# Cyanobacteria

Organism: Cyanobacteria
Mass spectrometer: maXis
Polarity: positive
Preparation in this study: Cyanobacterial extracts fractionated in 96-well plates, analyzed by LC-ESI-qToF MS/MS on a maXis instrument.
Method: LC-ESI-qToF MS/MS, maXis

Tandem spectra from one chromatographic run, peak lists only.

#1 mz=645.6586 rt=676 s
| m/z | rel. int. |
|---|---|
| 198.0509 | 97 |
| 207.0987 | 66 |
| 247.1266 | 72 |
| 287.1612 | 173 |
| 313.2731 | 121 |
| 335.2578 | 66 |
| 336.2581 | 68 |
| 407.2771 | 111 |
| 436.2796 | 148 |
| 449.3268 | 81 |
| 469.3272 | 81 |
| 478.3604 | 76 |
| 517.3862 | 100 |
| 518.3965 | 174 |
| 519.3652 | 772 |
| 520.3704 | 404 |
| 521.3752 | 116 |
| 522.3824 | 71 |
| 550.3805 | 69 |
| 557.4191 | 218 |
| 558.4247 | 505 |
| 559.3982 | 459 |
| 560.4000 | 337 |
| 561.4080 | 80 |
| 569.4210 | 93 |
| 571.4471 | 72 |
| 587.4312 | 79 |
| 598.4185 | 74 |
| 599.4291 | 999 |
| 600.4328 | 312 |
| 601.4427 | 84 |
| 627.4587 | 396 |
| 628.4636 | 403 |
| 629.4675 | 92 |
| 643.3572 | 96 |
| 643.4628 | 129 |

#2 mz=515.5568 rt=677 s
| m/z | rel. int. |
|---|---|
| 108.0856 | 133 |
| 133.0975 | 119 |
| 158.9632 | 243 |
| 162.0653 | 113 |
| 184.8934 | 136 |
| 187.0615 | 105 |
| 193.0884 | 161 |
| 193.1179 | 999 |
| 193.1658 | 139 |
| 194.1227 | 283 |
| 226.9562 | 110 |
| 237.1078 | 622 |
| 239.1164 | 127 |
| 242.9288 | 102 |
| 243.2856 | 102 |
| 243.9409 | 105 |
| 309.1431 | 113 |
| 310.0250 | 110 |
| 311.9452 | 125 |
| 315.1154 | 139 |
| 349.1854 | 113 |
| 364.9387 | 139 |
| 376.2191 | 119 |
| 378.9062 | 108 |
| 411.2237 | 108 |
| 415.3701 | 99 |
| 449.1167 | 99 |
| 455.3752 | 110 |
| 470.3481 | 144 |
| 471.4375 | 156 |
| 488.2090 | 110 |
| 496.7933 | 141 |
| 508.4453 | 99 |
| 512.8104 | 141 |
| 513.2259 | 122 |
| 513.3359 | 144 |

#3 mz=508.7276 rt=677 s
| m/z | rel. int. |
|---|---|
| 111.1123 | 73 |
| 150.9228 | 64 |
| 155.0625 | 70 |
| 158.9620 | 59 |
| 172.1147 | 109 |
| 206.0024 | 76 |
| 207.1750 | 68 |
| 215.0181 | 89 |
| 215.0881 | 61 |
| 215.1290 | 82 |
| 226.9529 | 88 |
| 241.0684 | 67 |
| 254.2842 | 89 |
| 256.2625 | 67 |
| 258.2032 | 71 |
| 259.1217 | 65 |
| 262.2412 | 62 |
| 282.3156 | 62 |
| 284.3251 | 62 |
| 297.1458 | 76 |
| 313.2742 | 59 |
| 352.9023 | 59 |
| 363.6854 | 98 |
| 403.3490 | 62 |
| 418.1323 | 61 |
| 441.2914 | 107 |
| 453.7842 | 62 |
| 460.2329 | 65 |
| 469.3288 | 999 |
| 469.3961 | 59 |
| 470.3326 | 241 |
| 490.2115 | 98 |
| 505.5912 | 65 |
| 506.3655 | 113 |
| 507.1965 | 103 |

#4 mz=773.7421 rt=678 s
| m/z | rel. int. |
|---|---|
| 97.0993 | 104 |
| 130.9896 | 125 |
| 133.0977 | 118 |
| 158.9617 | 111 |
| 223.1379 | 102 |
| 226.9503 | 867 |
| 231.1295 | 104 |
| 261.1471 | 106 |
| 293.1364 | 116 |
| 294.9550 | 113 |
| 311.2549 | 106 |
| 329.2152 | 97 |
| 331.1942 | 102 |
| 335.2649 | 118 |
| 339.1930 | 106 |
| 343.2730 | 111 |
| 362.9258 | 227 |
| 404.2768 | 120 |
| 430.9131 | 439 |
| 442.2952 | 102 |
| 442.8770 | 116 |
| 462.3148 | 120 |
| 469.9135 | 99 |
| 495.2964 | 312 |
| 496.2911 | 102 |
| 498.9039 | 236 |
| 519.2906 | 104 |
| 520.2922 | 169 |
| 531.3566 | 97 |
| 547.2941 | 104 |
| 566.8882 | 99 |
| 683.3915 | 111 |
| 769.7162 | 106 |
| 770.4506 | 125 |
| 771.4889 | 999 |
| 771.6568 | 146 |

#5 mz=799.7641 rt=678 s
| m/z | rel. int. |
|---|---|
| 46.9310 | 170 |
| 109.0997 | 176 |
| 136.1104 | 203 |
| 140.1066 | 160 |
| 151.1113 | 176 |
| 162.0655 | 206 |
| 173.1333 | 157 |
| 186.0589 | 260 |
| 189.0537 | 190 |
| 201.0783 | 173 |
| 226.9510 | 699 |
| 240.2446 | 160 |
| 244.0904 | 157 |
| 252.8757 | 296 |
| 254.0986 | 223 |
| 263.2340 | 163 |
| 265.9570 | 250 |
| 301.2109 | 196 |
| 335.2560 | 183 |
| 373.3113 | 190 |
| 481.3226 | 200 |
| 497.3053 | 263 |
| 498.9070 | 363 |
| 500.3306 | 223 |
| 507.2890 | 376 |
| 519.2919 | 589 |
| 520.2977 | 180 |
| 521.3091 | 999 |
| 522.3112 | 460 |
| 523.3199 | 293 |
| 524.8998 | 166 |
| 725.5692 | 180 |
| 735.5067 | 529 |
| 736.5015 | 206 |
| 795.6735 | 256 |
| 797.6652 | 223 |

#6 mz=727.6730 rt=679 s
| m/z | rel. int. |
|---|---|
| 109.0519 | 450 |
| 135.1186 | 410 |
| 165.0121 | 410 |
| 180.1115 | 510 |
| 182.0797 | 510 |
| 264.2852 | 569 |
| 285.2375 | 610 |
| 292.2207 | 450 |
| 293.1602 | 500 |
| 307.2251 | 999 |
| 308.2397 | 589 |
| 320.8675 | 439 |
| 339.1930 | 579 |
| 360.2560 | 439 |
| 362.9273 | 500 |
| 421.2227 | 439 |
| 441.2978 | 659 |
| 461.2629 | 489 |
| 468.3325 | 519 |
| 500.4107 | 450 |
| 536.2850 | 510 |
| 548.6169 | 469 |
| 559.2571 | 560 |
| 568.5609 | 519 |
| 604.3794 | 439 |
| 645.4583 | 480 |
| 663.5064 | 489 |
| 664.4703 | 489 |
| 683.5000 | 430 |
| 685.4374 | 480 |
| 686.4294 | 659 |
| 690.9736 | 510 |
| 692.5929 | 410 |
| 724.7761 | 619 |
| 725.2905 | 489 |
| 725.4066 | 560 |

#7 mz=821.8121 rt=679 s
| m/z | rel. int. |
|---|---|
| 115.0800 | 467 |
| 125.0930 | 377 |
| 177.0933 | 385 |
| 182.0904 | 336 |
| 193.0057 | 352 |
| 198.0305 | 377 |
| 226.9525 | 999 |
| 256.1263 | 328 |
| 291.2181 | 360 |
| 337.2791 | 311 |
| 341.1307 | 377 |
| 353.2655 | 319 |
| 362.9359 | 352 |
| 374.1191 | 319 |
| 375.2592 | 328 |
| 383.1092 | 434 |
| 408.2477 | 336 |
| 430.9049 | 344 |
| 432.1971 | 352 |
| 481.2310 | 311 |
| 486.4174 | 336 |
| 519.0173 | 368 |
| 556.3152 | 385 |
| 583.3210 | 459 |
| 625.2667 | 360 |
| 628.4771 | 450 |
| 636.4537 | 328 |
| 645.4655 | 368 |
| 685.4321 | 418 |
| 724.5244 | 344 |
| 751.6827 | 352 |
| 753.5897 | 467 |
| 818.5191 | 631 |
| 819.4858 | 500 |
| 819.6315 | 524 |
| 820.0657 | 459 |

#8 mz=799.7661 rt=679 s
| m/z | rel. int. |
|---|---|
| 137.1300 | 124 |
| 147.1212 | 76 |
| 195.0063 | 61 |
| 203.0508 | 86 |
| 226.9509 | 214 |
| 243.0805 | 68 |
| 257.2191 | 62 |
| 263.2383 | 95 |
| 265.9615 | 65 |
| 275.1927 | 64 |
| 279.2345 | 71 |
| 299.0591 | 62 |
| 323.2522 | 64 |
| 335.2570 | 131 |
| 337.2714 | 88 |
| 338.2740 | 59 |
| 351.1324 | 68 |
| 371.1701 | 65 |
| 372.2310 | 62 |
| 404.3683 | 61 |
| 426.0011 | 64 |
| 497.3196 | 171 |
| 498.8987 | 94 |
| 500.3117 | 61 |
| 519.2939 | 571 |
| 520.2911 | 194 |
| 521.3079 | 999 |
| 522.3156 | 232 |
| 522.3691 | 59 |
| 587.2864 | 63 |
| 729.4666 | 74 |
| 735.4919 | 81 |
| 736.5021 | 62 |
| 770.4545 | 64 |
| 796.5548 | 78 |
| 796.6678 | 76 |

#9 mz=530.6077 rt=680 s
| m/z | rel. int. |
|---|---|
| 108.0834 | 551 |
| 158.9668 | 353 |
| 226.9493 | 999 |
| 243.9375 | 336 |
| 253.1640 | 379 |
| 255.1935 | 344 |
| 256.9641 | 327 |
| 261.2398 | 396 |
| 315.1963 | 396 |
| 361.2643 | 405 |
| 362.9644 | 482 |
| 363.1610 | 327 |
| 393.2068 | 344 |
| 427.2834 | 422 |
| 430.3738 | 310 |
| 455.3111 | 327 |
| 464.2753 | 370 |
| 465.0603 | 517 |
| 465.3736 | 353 |
| 469.3449 | 362 |
| 473.3486 | 405 |
| 485.2980 | 327 |
| 488.3800 | 319 |
| 492.7033 | 336 |
| 496.3123 | 431 |
| 496.8372 | 431 |
| 527.2400 | 396 |
| 527.2857 | 396 |
| 527.3763 | 353 |
| 528.2885 | 319 |
| 528.3325 | 336 |
| 528.5506 | 319 |

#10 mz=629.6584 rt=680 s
| m/z | rel. int. |
|---|---|
| 125.1217 | 396 |
| 187.0532 | 413 |
| 209.1529 | 421 |
| 219.0603 | 438 |
| 224.0628 | 322 |
| 248.0383 | 339 |
| 274.9683 | 355 |
| 287.0760 | 347 |
| 299.1984 | 413 |
| 314.3314 | 454 |
| 316.2358 | 339 |
| 317.2025 | 330 |
| 321.2411 | 371 |
| 339.2069 | 339 |
| 346.2316 | 339 |
| 360.2288 | 322 |
| 362.9245 | 355 |
| 375.2699 | 339 |
| 380.3986 | 380 |
| 430.9109 | 355 |
| 489.9027 | 339 |
| 498.3064 | 429 |
| 530.5394 | 413 |
| 542.2678 | 339 |
| 559.1241 | 454 |
| 581.3367 | 355 |
| 581.3751 | 347 |
| 581.4182 | 380 |
| 593.3538 | 429 |
| 598.3956 | 380 |
| 626.4753 | 446 |
| 627.3664 | 578 |
| 627.4025 | 693 |
| 627.4572 | 999 |
| 627.4927 | 619 |
| 627.5106 | 884 |

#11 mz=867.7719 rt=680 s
| m/z | rel. int. |
|---|---|
| 158.9618 | 73 |
| 221.0882 | 71 |
| 226.9531 | 101 |
| 253.0999 | 59 |
| 285.2483 | 52 |
| 292.9246 | 58 |
| 295.8812 | 51 |
| 313.2740 | 72 |
| 355.2459 | 50 |
| 441.3076 | 54 |
| 498.9084 | 103 |
| 499.3197 | 71 |
| 504.2271 | 51 |
| 519.2979 | 125 |
| 519.6057 | 54 |
| 521.3104 | 197 |
| 522.3102 | 114 |
| 530.4534 | 65 |
| 533.2836 | 53 |
| 566.8878 | 81 |
| 588.2224 | 56 |
| 634.8780 | 64 |
| 668.4243 | 53 |
| 716.5483 | 73 |
| 735.4955 | 127 |
| 799.5344 | 999 |
| 800.3035 | 63 |
| 800.5346 | 639 |
| 801.5432 | 200 |
| 802.5410 | 132 |
| 811.6920 | 51 |
| 821.5140 | 60 |
| 822.5265 | 89 |
| 823.5170 | 56 |
| 865.5985 | 54 |
| 865.7794 | 58 |

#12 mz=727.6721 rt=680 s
| m/z | rel. int. |
|---|---|
| 153.0867 | 377 |
| 168.0778 | 519 |
| 210.9351 | 453 |
| 211.1316 | 415 |
| 219.0957 | 415 |
| 226.9541 | 999 |
| 229.1401 | 453 |
| 237.1115 | 509 |
| 245.1480 | 415 |
| 245.1698 | 453 |
| 252.8752 | 490 |
| 253.8729 | 424 |
| 255.1490 | 443 |
| 265.9629 | 396 |
| 270.9739 | 405 |
| 300.9616 | 387 |
| 307.1933 | 387 |
| 325.1797 | 396 |
| 335.2715 | 453 |
| 383.2291 | 387 |
| 385.1597 | 415 |
| 441.3113 | 471 |
| 456.8441 | 387 |
| 469.3311 | 424 |
| 469.9391 | 537 |
| 519.3653 | 377 |
| 524.8231 | 481 |
| 541.3692 | 471 |
| 559.3547 | 471 |
| 593.2569 | 377 |
| 681.4836 | 368 |
| 684.0820 | 377 |
| 691.4817 | 396 |
| 725.4419 | 405 |
| 725.5277 | 377 |

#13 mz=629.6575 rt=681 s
| m/z | rel. int. |
|---|---|
| 108.0813 | 515 |
| 148.9831 | 464 |
| 163.1460 | 555 |
| 188.1051 | 504 |
| 218.1571 | 414 |
| 226.9509 | 696 |
| 236.1627 | 444 |
| 241.1146 | 454 |
| 313.2528 | 454 |
| 348.3230 | 444 |
| 351.1921 | 434 |
| 353.2161 | 424 |
| 355.0996 | 475 |
| 367.2188 | 504 |
| 367.4477 | 434 |
| 375.2237 | 454 |
| 376.2342 | 414 |
| 403.3207 | 495 |
| 417.1235 | 535 |
| 432.4237 | 747 |
| 470.3922 | 424 |
| 475.1513 | 504 |
| 496.9277 | 464 |
| 529.3667 | 424 |
| 558.4468 | 475 |
| 559.3876 | 454 |
| 564.8696 | 444 |
| 621.2139 | 414 |
| 625.4017 | 454 |
| 626.4080 | 999 |
| 626.6364 | 454 |
| 627.3230 | 485 |
| 627.3811 | 636 |
| 627.5019 | 899 |
| 627.5881 | 515 |
| 627.6747 | 464 |

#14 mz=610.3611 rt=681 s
| m/z | rel. int. |
|---|---|
| 147.0678 | 175 |
| 149.0430 | 98 |
| 167.0604 | 90 |
| 195.1064 | 106 |
| 221.0845 | 514 |
| 239.0941 | 126 |
| 266.9974 | 309 |
| 281.0489 | 432 |
| 283.2650 | 131 |
| 285.0083 | 268 |
| 286.0093 | 155 |
| 286.0891 | 85 |
| 299.0609 | 291 |
| 301.0617 | 145 |
| 308.3278 | 91 |
| 355.0708 | 999 |
| 356.0694 | 374 |
| 357.0665 | 238 |
| 358.0654 | 103 |
| 371.1134 | 100 |
| 372.1005 | 136 |
| 391.3545 | 88 |
| 400.9877 | 254 |
| 415.0392 | 111 |
| 418.9995 | 181 |
| 489.3524 | 86 |
| 491.0573 | 95 |
| 520.6041 | 90 |
| 531.3555 | 91 |
| 535.3028 | 91 |
| 577.1313 | 190 |
| 578.1158 | 113 |
| 579.1137 | 93 |
| 593.1519 | 128 |
| 607.3612 | 96 |
| 608.5911 | 125 |

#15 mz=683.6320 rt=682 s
| m/z | rel. int. |
|---|---|
| 62.0390 | 430 |
| 128.9570 | 473 |
| 133.0860 | 430 |
| 151.0376 | 634 |
| 158.9618 | 548 |
| 169.9767 | 451 |
| 173.0804 | 430 |
| 175.0967 | 548 |
| 218.9278 | 483 |
| 226.9882 | 720 |
| 239.0089 | 483 |
| 249.1395 | 473 |
| 267.1161 | 569 |
| 267.9982 | 537 |
| 284.8149 | 473 |
| 331.1852 | 559 |
| 359.2287 | 451 |
| 391.1223 | 548 |
| 415.2562 | 548 |
| 425.3361 | 526 |
| 431.9274 | 430 |
| 464.1682 | 451 |
| 465.2234 | 483 |
| 469.3225 | 451 |
| 599.4232 | 494 |
| 638.8138 | 494 |
| 641.6081 | 440 |
| 649.2262 | 537 |
| 649.8702 | 440 |
| 650.9055 | 440 |
| 650.9562 | 591 |
| 679.4632 | 548 |
| 680.3089 | 473 |
| 681.3774 | 999 |
| 681.8635 | 655 |
| 681.9343 | 451 |

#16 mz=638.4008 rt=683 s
| m/z | rel. int. |
|---|---|
| 120.9866 | 178 |
| 122.0997 | 280 |
| 139.0742 | 170 |
| 143.1444 | 178 |
| 150.0585 | 158 |
| 163.1460 | 158 |
| 226.9557 | 573 |
| 258.1358 | 166 |
| 265.9674 | 178 |
| 282.3172 | 170 |
| 301.1630 | 190 |
| 311.2961 | 154 |
| 327.3445 | 197 |
| 347.1912 | 170 |
| 354.3371 | 178 |
| 362.9268 | 233 |
| 375.2198 | 205 |
| 382.1975 | 182 |
| 396.2202 | 233 |
| 397.2099 | 154 |
| 430.9118 | 454 |
| 439.2279 | 170 |
| 467.2082 | 190 |
| 469.3786 | 415 |
| 513.2795 | 162 |
| 525.8610 | 154 |
| 552.3318 | 174 |
| 569.3083 | 565 |
| 592.1039 | 209 |
| 595.4640 | 154 |
| 634.4759 | 225 |
| 635.1060 | 261 |
| 635.4283 | 241 |
| 635.7216 | 276 |
| 636.4233 | 999 |
| 636.5284 | 162 |

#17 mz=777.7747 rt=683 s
| m/z | rel. int. |
|---|---|
| 116.0530 | 355 |
| 143.0802 | 435 |
| 173.0778 | 411 |
| 181.0523 | 419 |
| 203.1874 | 500 |
| 209.1270 | 338 |
| 210.1266 | 347 |
| 225.2049 | 379 |
| 227.9515 | 322 |
| 232.1010 | 403 |
| 242.9409 | 330 |
| 270.9739 | 355 |
| 311.2521 | 347 |
| 317.2237 | 322 |
| 320.1899 | 387 |
| 334.2396 | 492 |
| 337.1431 | 451 |
| 369.0819 | 355 |
| 441.1065 | 411 |
| 445.1653 | 330 |
| 472.9157 | 330 |
| 495.2896 | 999 |
| 498.8750 | 330 |
| 511.2033 | 355 |
| 630.4775 | 363 |
| 639.4677 | 435 |
| 642.5912 | 338 |
| 713.5154 | 403 |
| 771.7086 | 355 |
| 773.5236 | 814 |
| 774.0430 | 363 |
| 774.5250 | 669 |
| 774.8699 | 403 |
| 775.0066 | 330 |
| 775.5058 | 669 |
| 775.8807 | 629 |

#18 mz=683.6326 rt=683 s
| m/z | rel. int. |
|---|---|
| 122.0953 | 431 |
| 155.0673 | 421 |
| 197.9740 | 500 |
| 199.1095 | 686 |
| 201.1277 | 421 |
| 217.1384 | 431 |
| 243.9422 | 392 |
| 246.1053 | 431 |
| 249.1300 | 392 |
| 265.1457 | 431 |
| 271.1868 | 695 |
| 272.1970 | 441 |
| 310.1718 | 392 |
| 313.2669 | 431 |
| 314.2291 | 401 |
| 353.1151 | 441 |
| 430.3201 | 421 |
| 431.0882 | 421 |
| 439.4990 | 529 |
| 440.3713 | 460 |
| 456.2881 | 421 |
| 457.2747 | 401 |
| 459.0508 | 401 |
| 513.2885 | 431 |
| 537.3856 | 401 |
| 544.4291 | 627 |
| 546.1762 | 392 |
| 549.5808 | 470 |
| 598.4296 | 392 |
| 613.3260 | 441 |
| 614.3420 | 754 |
| 619.4028 | 676 |
| 664.4534 | 431 |
| 680.4843 | 431 |
| 681.4125 | 999 |
| 681.5289 | 725 |

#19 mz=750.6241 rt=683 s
| m/z | rel. int. |
|---|---|
| 149.1288 | 56 |
| 217.1179 | 48 |
| 227.1935 | 44 |
| 250.2147 | 43 |
| 270.9804 | 47 |
| 271.0820 | 63 |
| 301.1515 | 53 |
| 307.2226 | 74 |
| 308.2371 | 49 |
| 318.2133 | 45 |
| 333.1543 | 43 |
| 362.9320 | 52 |
| 419.2026 | 46 |
| 526.4269 | 44 |
| 532.4384 | 45 |
| 596.4938 | 44 |
| 616.4865 | 49 |
| 669.4689 | 45 |
| 683.4236 | 46 |
| 684.4358 | 114 |
| 693.3628 | 100 |
| 709.1822 | 53 |
| 709.3794 | 999 |
| 710.3864 | 296 |
| 711.3742 | 623 |
| 711.4971 | 45 |
| 712.3828 | 180 |
| 713.3912 | 119 |
| 728.4324 | 54 |
| 731.7928 | 49 |
| 746.5072 | 73 |
| 746.8412 | 75 |
| 747.5101 | 77 |
| 748.5151 | 170 |
| 748.5909 | 70 |
| 748.8512 | 66 |

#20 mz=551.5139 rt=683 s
| m/z | rel. int. |
|---|---|
| 108.0813 | 303 |
| 122.0975 | 500 |
| 165.1268 | 303 |
| 215.0966 | 303 |
| 218.0777 | 303 |
| 226.9432 | 336 |
| 245.2258 | 434 |
| 245.9493 | 385 |
| 254.2915 | 401 |
| 271.2589 | 320 |
| 282.3199 | 754 |
| 298.3506 | 344 |
| 329.1206 | 336 |
| 380.9886 | 369 |
| 401.9312 | 344 |
| 425.2047 | 418 |
| 429.2970 | 303 |
| 437.2077 | 328 |
| 450.4962 | 336 |
| 470.3834 | 320 |
| 481.2618 | 999 |
| 482.2725 | 352 |
| 490.3960 | 401 |
| 495.3436 | 352 |
| 503.2439 | 295 |
| 506.5755 | 393 |
| 528.3599 | 377 |
| 548.3826 | 320 |
| 548.4821 | 295 |
| 548.6078 | 320 |
| 549.2870 | 328 |
| 549.3706 | 344 |
| 549.5280 | 320 |

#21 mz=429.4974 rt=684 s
| m/z | rel. int. |
|---|---|
| 107.0925 | 49 |
| 111.0785 | 57 |
| 130.1138 | 48 |
| 135.1181 | 54 |
| 137.0992 | 47 |
| 149.0982 | 147 |
| 149.1286 | 46 |
| 158.9637 | 118 |
| 162.0699 | 48 |
| 163.1126 | 154 |
| 165.0910 | 792 |
| 166.0911 | 171 |
| 173.1317 | 51 |
| 177.0898 | 104 |
| 177.1153 | 55 |
| 178.0936 | 56 |
| 189.0940 | 50 |
| 191.1075 | 129 |
| 193.1169 | 63 |
| 205.1210 | 148 |
| 207.1318 | 47 |
| 217.1557 | 46 |
| 226.9500 | 999 |
| 243.0646 | 51 |
| 276.1933 | 51 |
| 303.2299 | 72 |
| 311.2962 | 81 |
| 314.2992 | 48 |
| 331.2679 | 71 |
| 349.0544 | 49 |
| 360.1413 | 53 |
| 367.2243 | 88 |
| 373.3141 | 98 |
| 415.2542 | 74 |
| 423.2041 | 49 |
| 427.2808 | 175 |

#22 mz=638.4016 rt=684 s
| m/z | rel. int. |
|---|---|
| 122.0974 | 179 |
| 141.0616 | 139 |
| 155.0844 | 166 |
| 160.0346 | 146 |
| 209.0777 | 146 |
| 226.9514 | 190 |
| 243.1143 | 227 |
| 247.0955 | 152 |
| 272.1638 | 146 |
| 281.2560 | 169 |
| 282.3240 | 152 |
| 283.2601 | 152 |
| 283.2852 | 173 |
| 284.9085 | 159 |
| 285.2646 | 163 |
| 317.1524 | 159 |
| 329.2465 | 149 |
| 355.0653 | 139 |
| 355.3582 | 149 |
| 362.9209 | 362 |
| 371.1562 | 190 |
| 372.3440 | 142 |
| 430.9082 | 461 |
| 437.2694 | 183 |
| 467.3796 | 169 |
| 470.3611 | 149 |
| 551.4055 | 183 |
| 569.3123 | 603 |
| 570.3224 | 234 |
| 575.0010 | 149 |
| 606.3746 | 163 |
| 621.7089 | 142 |
| 634.4755 | 146 |
| 635.1115 | 315 |
| 636.1288 | 251 |
| 636.4208 | 999 |

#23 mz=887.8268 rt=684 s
| m/z | rel. int. |
|---|---|
| 226.9521 | 96 |
| 268.0955 | 64 |
| 438.5042 | 83 |
| 441.2958 | 508 |
| 442.3010 | 94 |
| 443.3028 | 86 |
| 469.3244 | 241 |
| 469.3606 | 136 |
| 470.3223 | 83 |
| 470.3749 | 65 |
| 475.2092 | 124 |
| 492.2566 | 62 |
| 503.2405 | 105 |
| 531.2370 | 151 |
| 536.2379 | 61 |
| 544.4005 | 67 |
| 548.2358 | 128 |
| 549.2482 | 234 |
| 550.2491 | 94 |
| 551.2626 | 83 |
| 559.2288 | 111 |
| 563.2520 | 80 |
| 591.2619 | 389 |
| 592.2639 | 146 |
| 593.2650 | 64 |
| 608.2655 | 220 |
| 609.2709 | 999 |
| 610.2759 | 333 |
| 611.2795 | 231 |
| 749.5537 | 115 |
| 869.5575 | 62 |
| 870.1336 | 69 |
| 870.5621 | 71 |
| 884.7155 | 120 |
| 885.6825 | 86 |
| 885.7561 | 62 |

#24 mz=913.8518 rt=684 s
| m/z | rel. int. |
|---|---|
| 108.0791 | 119 |
| 181.9528 | 119 |
| 226.9514 | 311 |
| 233.0809 | 121 |
| 273.1892 | 109 |
| 455.3188 | 107 |
| 469.2269 | 111 |
| 469.3279 | 836 |
| 469.3635 | 999 |
| 470.0462 | 105 |
| 470.3325 | 278 |
| 470.3650 | 243 |
| 471.3759 | 142 |
| 472.3397 | 144 |
| 500.7694 | 111 |
| 509.2968 | 107 |
| 537.2372 | 109 |
| 551.2607 | 286 |
| 551.2986 | 182 |
| 552.2720 | 138 |
| 556.2568 | 100 |
| 559.4432 | 159 |
| 578.3219 | 138 |
| 582.1612 | 100 |
| 582.2268 | 144 |
| 631.3311 | 113 |
| 632.2504 | 111 |
| 639.2836 | 136 |
| 685.3910 | 125 |
| 688.2768 | 105 |
| 701.5369 | 107 |
| 742.7921 | 102 |
| 751.5438 | 188 |
| 779.5265 | 222 |
| 909.5380 | 132 |
| 910.5695 | 138 |

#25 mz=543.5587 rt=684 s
| m/z | rel. int. |
|---|---|
| 122.0886 | 469 |
| 135.0050 | 591 |
| 141.0900 | 398 |
| 150.1290 | 459 |
| 175.1151 | 418 |
| 189.0858 | 632 |
| 204.0872 | 388 |
| 226.9489 | 408 |
| 249.1139 | 428 |
| 252.8652 | 408 |
| 268.9302 | 388 |
| 270.9768 | 734 |
| 274.1370 | 377 |
| 279.1894 | 999 |
| 287.2071 | 479 |
| 288.1939 | 449 |
| 293.9296 | 377 |
| 299.2789 | 449 |
| 306.8895 | 489 |
| 329.2421 | 428 |
| 336.9259 | 398 |
| 348.2518 | 388 |
| 357.1681 | 388 |
| 456.8444 | 469 |
| 459.1780 | 489 |
| 469.3678 | 398 |
| 472.8934 | 418 |
| 497.2712 | 398 |
| 523.9911 | 449 |
| 529.3763 | 408 |
| 540.3464 | 673 |
| 540.8546 | 581 |
| 541.2442 | 377 |
| 541.3402 | 418 |
| 541.4398 | 693 |
| 541.8453 | 418 |

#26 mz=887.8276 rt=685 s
| m/z | rel. int. |
|---|---|
| 226.9489 | 102 |
| 260.1369 | 69 |
| 311.9325 | 65 |
| 375.1030 | 66 |
| 441.2931 | 182 |
| 455.2823 | 96 |
| 455.3088 | 82 |
| 469.3234 | 201 |
| 481.2982 | 64 |
| 515.2418 | 78 |
| 521.2154 | 89 |
| 531.2373 | 129 |
| 532.2544 | 101 |
| 535.2274 | 83 |
| 548.2468 | 66 |
| 549.2487 | 283 |
| 551.2548 | 110 |
| 559.2359 | 116 |
| 582.8902 | 73 |
| 584.3900 | 69 |
| 591.2592 | 447 |
| 592.2632 | 279 |
| 593.2647 | 89 |
| 594.2363 | 113 |
| 607.2631 | 93 |
| 608.2614 | 344 |
| 609.2686 | 999 |
| 610.2713 | 610 |
| 611.2705 | 78 |
| 660.3901 | 78 |
| 776.6003 | 84 |
| 869.6216 | 68 |
| 870.5536 | 70 |
| 877.5082 | 66 |
| 885.6394 | 80 |
| 886.2002 | 84 |

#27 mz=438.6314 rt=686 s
| m/z | rel. int. |
|---|---|
| 144.0931 | 597 |
| 172.1100 | 506 |
| 185.2093 | 493 |
| 199.1650 | 480 |
| 240.2741 | 571 |
| 267.0827 | 532 |
| 285.2675 | 545 |
| 299.1958 | 480 |
| 300.9633 | 675 |
| 306.9203 | 766 |
| 371.1591 | 999 |
| 372.1767 | 584 |
| 373.1632 | 571 |
| 377.2178 | 506 |
| 421.2816 | 610 |
| 436.2114 | 480 |
| 436.2512 | 584 |

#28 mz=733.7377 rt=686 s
| m/z | rel. int. |
|---|---|
| 107.0841 | 304 |
| 149.1357 | 250 |
| 150.1263 | 280 |
| 158.9613 | 280 |
| 164.9320 | 286 |
| 195.1363 | 317 |
| 222.9524 | 286 |
| 226.9529 | 999 |
| 243.9461 | 250 |
| 259.0950 | 329 |
| 261.1199 | 341 |
| 265.9800 | 268 |
| 362.9291 | 688 |
| 381.2555 | 481 |
| 401.9379 | 304 |
| 406.3420 | 280 |
| 457.3243 | 250 |
| 476.2824 | 250 |
| 500.3783 | 268 |
| 509.3274 | 304 |
| 598.9048 | 335 |
| 607.1578 | 384 |
| 607.3815 | 341 |
| 611.1996 | 311 |
| 649.4674 | 250 |
| 671.4401 | 335 |
| 698.9820 | 840 |
| 699.9450 | 286 |
| 713.6939 | 250 |
| 729.0264 | 298 |
| 729.9777 | 274 |
| 730.4724 | 493 |
| 731.4477 | 274 |
| 731.5129 | 298 |
| 731.6398 | 250 |
| 732.0435 | 274 |

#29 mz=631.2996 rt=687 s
| m/z | rel. int. |
|---|---|
| 84.9720 | 110 |
| 122.0994 | 114 |
| 158.9634 | 173 |
| 165.0956 | 141 |
| 173.0761 | 97 |
| 185.1254 | 99 |
| 185.8869 | 97 |
| 217.0997 | 97 |
| 226.9514 | 698 |
| 252.8807 | 97 |
| 260.1755 | 105 |
| 294.9366 | 116 |
| 313.2730 | 136 |
| 357.9766 | 112 |
| 362.9259 | 791 |
| 391.9164 | 97 |
| 429.2958 | 114 |
| 430.9143 | 534 |
| 492.9713 | 112 |
| 496.4411 | 97 |
| 498.9001 | 108 |
| 509.3725 | 110 |
| 591.4100 | 103 |
| 618.7149 | 119 |
| 619.8489 | 99 |
| 627.4507 | 149 |
| 628.2650 | 99 |
| 628.3358 | 156 |
| 628.3801 | 180 |
| 628.4579 | 382 |
| 628.5450 | 125 |
| 628.7582 | 112 |
| 629.3592 | 136 |
| 629.4724 | 999 |
| 629.7984 | 105 |

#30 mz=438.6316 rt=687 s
| m/z | rel. int. |
|---|---|
| 214.2535 | 795 |
| 242.2832 | 754 |
| 259.1175 | 958 |
| 267.0536 | 877 |
| 270.3119 | 999 |
| 275.1126 | 999 |
| 302.1805 | 897 |
| 305.0895 | 734 |
| 369.1153 | 734 |
| 371.1559 | 754 |
| 375.1994 | 877 |
| 421.4247 | 754 |
